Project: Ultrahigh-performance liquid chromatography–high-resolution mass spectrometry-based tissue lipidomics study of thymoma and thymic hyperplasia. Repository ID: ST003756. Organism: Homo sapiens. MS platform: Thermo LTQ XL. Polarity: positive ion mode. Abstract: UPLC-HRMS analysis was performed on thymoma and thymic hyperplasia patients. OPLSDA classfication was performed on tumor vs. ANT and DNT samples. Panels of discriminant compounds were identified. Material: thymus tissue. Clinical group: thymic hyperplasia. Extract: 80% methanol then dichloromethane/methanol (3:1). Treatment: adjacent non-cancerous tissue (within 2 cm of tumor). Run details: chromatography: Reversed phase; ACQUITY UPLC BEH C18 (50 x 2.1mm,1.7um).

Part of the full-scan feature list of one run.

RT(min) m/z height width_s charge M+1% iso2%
0.87 127.106 2.2e4 18 - - -
0.87 644.492 2.1e4 6 1 43 -
0.87 281.295 2.0e4 6 - - -
0.87 370.295 1.9e4 6 - - -
0.87 375.321 1.4e4 5 - - -
0.87 125.107 1.3e4 20 - - -
0.88 512.415 8.2e4 5 1 23 -
0.88 177.034 6.8e4 16 - - -
0.88 556.441 5.9e4 6 1 22 -
0.88 600.467 3.6e4 6 1 30 -
0.88 674.463 3.0e4 6 1 28 -
0.88 311.014 2.7e4 17 - - -
0.88 170.066 1.9e4 16 - - -
0.88 480.155 1.4e4 6 - - -
0.88 302.215 1.3e4 10 - - -
0.88 130.159 1.3e4 19 - - -
0.90 237.092 9.6e4 15 - - -
0.90 468.389 9.2e4 5 1 15 14
0.90 156.077 5.7e4 20 - - -
0.90 336.326 5.0e4 6 1 16 -
0.90 172.133 2.6e4 8 - - -
0.90 312.326 2.6e4 7 - - -
0.90 228.233 2.5e4 6 - - -
0.90 526.409 2.4e4 5 - - -
0.90 583.413 2.4e4 7 1 41 -
0.90 399.394 1.9e4 5 - - -
0.90 116.143 1.9e4 12 - - -
0.90 111.091 1.5e4 18 - - -
0.90 702.534 1.4e4 6 1 46 -
0.90 113.107 1.3e4 15 - - -
0.90 316.204 1.2e4 5 - - -
0.90 530.322 1.1e4 6 - - -
0.91 424.363 8.1e4 5 1 13 45
0.91 295.275 6.9e4 5 1 11 -
0.91 286.311 5.1e4 8 1 14 -
0.91 444.368 4.9e4 6 1 17 -
0.91 614.482 4.6e4 6 1 30 -
0.91 380.337 4.6e4 6 - - -
0.91 167.013 4.1e4 21 - - -
0.91 286.274 4.0e4 10 - - -
0.91 658.508 3.2e4 6 1 34 -
0.91 384.356 1.8e4 8 - - -
0.91 397.378 1.7e4 5 - - -
0.91 250.956 1.3e4 15 - - -
0.91 344.316 1.2e4 7 - - -
0.93 570.457 7.2e4 6 1 17 -
0.93 186.044 4.7e4 12 - - -
0.93 242.285 4.4e4 6 - - -
0.94 454.292 9.7e4 5 1 12 -
0.94 526.431 7.0e4 6 1 22 -
0.94 483.394 5.4e4 5 1 20 -
0.94 336.311 4.1e4 6 1 15 -
0.94 591.385 9.1e3 4 - - -
0.96 482.404 7.8e4 6 1 21 14
0.96 480.308 4.0e4 6 1 21 -
0.96 531.273 3.0e4 10 1 34 -
0.96 446.419 2.6e4 6 1 24 -
0.96 557.502 2.4e4 6 1 48 -
0.96 547.359 1.7e4 5 - - -
0.96 370.404 1.5e4 6 - - -
0.96 403.331 1.2e4 5 - - -
0.96 443.333 1.2e4 6 - - -
0.96 459.307 1.1e4 6 - - -
0.96 271.275 8.9e3 7 - - -
0.97 316.231 8.3e4 6 1 11 -
0.97 438.378 6.5e4 6 1 20 -
0.97 312.363 6.0e4 6 1 21 -
0.97 920.483 2.3e4 6 1 59 -
0.97 374.303 1.9e4 6 - - -
0.97 782.675 1.4e4 6 - - -
0.97 503.332 1.4e4 6 - - -
0.99 770.675 6.8e4 6 1 51 12
0.99 583.323 6.5e4 6 1 29 -
0.99 280.272 4.5e4 6 - - -
0.99 559.543 2.5e4 6 - - -
0.99 314.306 1.9e4 6 - - -
0.99 384.358 1.9e4 13 - - -
0.99 480.343 1.8e4 7 - - -
1.00 678.592 9.3e4 6 1 45 10
1.00 601.334 8.9e4 6 1 21 -
1.00 618.360 6.8e4 6 1 24 -
1.00 394.352 3.7e4 6 1 22 -
1.00 384.340 2.1e4 9 - - -
1.00 174.105 1.2e4 6 - - -
1.00 783.678 1.2e4 8 - - -
1.00 185.107 9.3e3 6 - - -
1.02 263.238 8.2e4 8 - - -
1.02 617.597 7.2e4 9 1 36 11
1.02 581.500 3.7e4 6 1 36 -
1.02 619.498 3.3e4 6 1 34 -
1.02 423.305 3.0e4 20 - - -
1.02 661.544 2.9e4 7 1 40 -
1.02 643.470 1.9e4 6 1 48 -
1.02 245.227 1.8e4 6 - - -
1.02 584.471 1.8e4 8 1 24 -
1.02 482.359 1.8e4 7 - - -
1.02 628.498 1.5e4 7 1 41 -
1.02 672.525 1.2e4 6 - - -
1.02 468.357 1.0e4 9 - - -
1.02 627.493 9.7e3 5 - - -
1.02 906.750 9.5e3 6 1 56 -
1.02 663.602 9.2e3 7 - - -
1.03 526.313 6.0e4 7 1 26 -
1.03 364.216 2.9e4 9 1 21 -
1.03 314.342 2.2e4 7 - - -
1.03 456.289 1.7e4 8 - - -
1.03 530.404 1.2e4 6 1 33 -
1.03 470.341 9.0e3 7 - - -
1.05 280.258 6.2e4 8 1 22 -
1.05 540.446 2.8e4 6 1 22 -
1.05 350.326 2.6e4 6 - - -
1.05 376.318 2.2e4 8 1 21 -
1.05 268.264 2.0e4 6 - - -
1.05 325.321 1.9e4 9 - - -
1.05 429.347 1.6e4 6 - - -
1.05 280.243 1.4e4 7 - - -
1.05 280.287 1.4e4 7 - - -
1.05 508.374 1.4e4 7 - - -
1.05 547.518 1.3e4 6 - - -
1.05 584.478 1.0e4 6 1 43 -
1.05 442.346 9.2e3 6 - - -
1.07 171.149 5.2e4 7 - - -
1.07 464.312 2.9e4 6 1 25 -
1.07 496.420 2.8e4 8 1 25 -
1.07 454.388 2.5e4 6 - - -
1.07 411.373 2.2e4 6 - - -
1.07 294.279 2.2e4 6 - - -
1.07 162.113 2.0e4 6 - - -
1.07 281.274 1.1e4 6 - - -
1.07 876.585 9.8e3 5 - - -
1.08 362.305 8.8e4 6 1 13 -
1.10 480.404 2.0e4 11 1 30 -
1.10 568.426 2.0e4 11 - - -
1.11 452.394 3.3e4 6 - - -
1.11 472.398 1.3e4 9 - - -
1.13 565.402 3.5e4 14 - - -
1.13 597.513 1.7e4 9 - - -
1.13 621.513 1.2e4 5 - - -
1.14 156.077 6.5e4 11 - - -
1.14 273.291 4.4e4 8 - - -
1.14 722.150 2.7e4 7 2 68 -
1.14 408.368 2.0e4 11 - - -
1.14 851.287 1.9e4 6 - - -
1.14 540.459 1.7e4 6 - - -
1.14 569.432 1.6e4 8 - - -
1.14 663.560 1.4e4 5 - - -
1.14 350.254 1.0e4 17 - - -
1.14 714.663 1.0e4 4 - - -
1.16 937.753 4.5e4 4 1 72 -
1.16 723.140 2.6e4 9 2 80 -
1.16 190.106 2.3e4 8 - - -
1.16 166.086 1.6e4 17 - - -
1.16 851.301 1.6e4 5 - - -
1.16 412.378 1.5e4 33 - - -
1.16 1015.834 1.5e4 5 - - -
1.16 387.217 1.5e4 13 - - -
1.16 649.509 1.4e4 11 - - -
1.16 855.302 1.2e4 7 - - -
1.16 511.424 1.1e4 11 - - -
1.16 720.545 1.0e4 11 - - -
1.16 554.946 9.0e3 5 - - -
1.17 785.503 4.5e4 8 1 42 -
1.17 140.890 3.6e4 9 - - -
1.17 693.570 3.2e4 8 1 47 -
1.17 327.337 2.8e4 17 - - -
1.17 398.435 2.1e4 7 - - -
1.17 696.576 2.0e4 5 2 71 -
1.17 728.150 2.0e4 4 - - -
1.17 800.695 1.9e4 9 - - -
1.17 549.409 1.8e4 11 - - -
1.17 902.784 1.8e4 6 - - -
1.17 863.303 1.8e4 5 - - -
1.17 938.769 1.6e4 5 - - -
1.17 1001.816 1.5e4 7 - - -
1.17 247.234 1.4e4 13 - - -
1.17 141.140 1.4e4 9 - - -
1.17 551.424 1.4e4 8 - - -
1.17 703.572 1.2e4 7 - - -
1.17 639.560 1.2e4 9 - - -
1.17 581.514 1.2e4 7 2 94 -
1.17 356.262 1.1e4 6 - - -
1.17 555.941 1.0e4 8 - - -
1.17 190.868 9.0e3 8 - - -
1.17 410.311 8.9e3 13 - - -
1.19 912.796 9.5e4 9 1 70 23
1.19 679.519 8.6e4 8 1 29 -
1.19 651.524 8.1e4 7 1 30 -
1.19 283.742 6.3e4 13 - - -
1.19 813.498 5.5e4 8 1 46 14
1.19 333.207 5.1e4 14 1 22 -
1.19 441.889 4.2e4 7 2 81 -
1.19 637.473 4.0e4 8 1 39 33
1.19 200.176 3.4e4 10 - - -
1.19 532.227 3.1e4 10 - - -
1.19 903.771 2.8e4 7 1 77 35
1.19 470.374 2.4e4 8 - - -
1.19 710.151 2.3e4 4 2 43 -
1.19 723.546 2.3e4 8 1 60 -
1.19 357.207 2.2e4 13 - - -
1.19 507.311 2.1e4 9 - - -
